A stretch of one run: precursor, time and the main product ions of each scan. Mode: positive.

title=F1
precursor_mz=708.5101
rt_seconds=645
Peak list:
551.327 | 999
495.266 | 879
607.391 | 765
663.454 | 629
706.483 | 373
608.395 | 331
552.333 | 290
706.141 | 232
496.270 | 228
664.462 | 226
706.818 | 180
439.203 | 152
665.461 | 90
553.336 | 72
//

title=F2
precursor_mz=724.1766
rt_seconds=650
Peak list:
447.294 | 999
505.333 | 797
389.251 | 792
563.382 | 759
175.132 | 716
438.287 | 654
496.334 | 651
621.417 | 645
679.459 | 582
117.090 | 433
233.177 | 374
409.269 | 354
554.367 | 319
380.242 | 310
//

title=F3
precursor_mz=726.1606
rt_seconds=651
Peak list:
726.164 | 999
447.295 | 192
679.458 | 188
505.329 | 186
389.247 | 160
496.836 | 157
621.416 | 147
438.288 | 143
467.312 | 115
554.367 | 104
563.378 | 101
525.851 | 93
554.873 | 89
371.239 | 86
//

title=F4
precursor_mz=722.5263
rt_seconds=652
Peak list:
447.296 | 999
563.374 | 956
621.416 | 948
389.250 | 833
679.461 | 799
505.336 | 750
175.134 | 666
564.380 | 439
233.172 | 406
467.305 | 400
554.374 | 334
525.349 | 329
680.474 | 326
331.206 | 290
//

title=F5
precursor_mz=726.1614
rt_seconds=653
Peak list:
726.162 | 999
447.291 | 229
679.463 | 192
438.288 | 188
389.251 | 184
496.332 | 143
621.418 | 116
380.244 | 106
409.267 | 104
525.349 | 103
505.332 | 98
438.793 | 97
563.372 | 90
670.454 | 90
//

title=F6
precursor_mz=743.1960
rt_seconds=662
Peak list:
563.377 | 999
621.418 | 960
505.337 | 925
447.292 | 919
737.505 | 840
679.467 | 802
496.326 | 750
117.090 | 683
389.250 | 643
438.292 | 539
175.133 | 536
467.307 | 465
738.502 | 458
157.118 | 439
//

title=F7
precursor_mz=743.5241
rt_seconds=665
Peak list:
447.295 | 999
389.250 | 971
737.502 | 970
505.334 | 892
621.420 | 876
563.378 | 819
679.455 | 685
175.133 | 597
496.829 | 500
233.173 | 480
467.305 | 457
467.810 | 400
554.372 | 397
117.089 | 357
//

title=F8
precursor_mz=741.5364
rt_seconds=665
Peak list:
447.296 | 999
505.338 | 856
621.417 | 709
389.253 | 569
737.500 | 500
233.175 | 468
175.134 | 464
679.455 | 366
255.155 | 306
554.367 | 301
563.374 | 293
351.225 | 292
680.470 | 286
371.241 | 269
//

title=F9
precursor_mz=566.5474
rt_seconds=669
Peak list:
264.268 | 999
282.274 | 229
265.270 | 142
283.277 | 88
80.952 | 79
176.075 | 74
563.375 | 72
257.076 | 60
135.113 | 58
461.148 | 57
284.858 | 56
393.969 | 56
254.276 | 55
424.897 | 55
//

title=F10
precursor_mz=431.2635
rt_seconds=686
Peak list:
431.261 | 999
429.276 | 187
429.241 | 93
162.996 | 74
365.079 | 71
175.032 | 70
372.241 | 65
327.223 | 62
161.019 | 58
279.174 | 58
166.091 | 56
282.863 | 55
292.147 | 55
//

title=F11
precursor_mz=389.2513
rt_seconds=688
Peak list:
389.250 | 999
387.237 | 213
161.017 | 67
269.079 | 67
162.993 | 66
231.120 | 60
311.229 | 55
313.934 | 55
187.040 | 55
//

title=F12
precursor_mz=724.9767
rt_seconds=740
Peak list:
701.963 | 999
703.960 | 354
683.951 | 186
702.966 | 164
582.018 | 102
602.019 | 88
681.957 | 88
711.961 | 82
685.950 | 60
713.954 | 47
704.965 | 47
661.951 | 46
663.940 | 33
637.953 | 33
//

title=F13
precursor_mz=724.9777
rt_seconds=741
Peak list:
701.962 | 999
703.958 | 467
683.952 | 259
711.955 | 135
702.967 | 130
681.959 | 122
582.010 | 114
602.019 | 99
685.958 | 88
704.959 | 71
663.945 | 59
713.958 | 54
637.945 | 53
684.958 | 51
//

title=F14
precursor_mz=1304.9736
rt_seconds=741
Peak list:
701.961 | 999
703.958 | 413
1304.971 | 198
683.949 | 141
711.958 | 127
702.967 | 113
704.965 | 49
685.954 | 44
713.956 | 38
681.958 | 36
712.963 | 30
1163.579 | 18
204.085 | 17
686.957 | 16
//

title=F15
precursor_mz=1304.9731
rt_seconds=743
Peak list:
701.962 | 999
703.958 | 404
1304.973 | 183
702.960 | 164
683.950 | 142
711.963 | 72
713.952 | 46
685.952 | 44
704.972 | 43
681.952 | 33
684.942 | 25
712.964 | 15
623.038 | 15
1247.286 | 14
//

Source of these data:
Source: Mus musculus
Instrument: impact
Health: healthy
Extract: methanol-water (1:1)
Method: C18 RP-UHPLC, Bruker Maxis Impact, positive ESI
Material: caecum tissue
Title: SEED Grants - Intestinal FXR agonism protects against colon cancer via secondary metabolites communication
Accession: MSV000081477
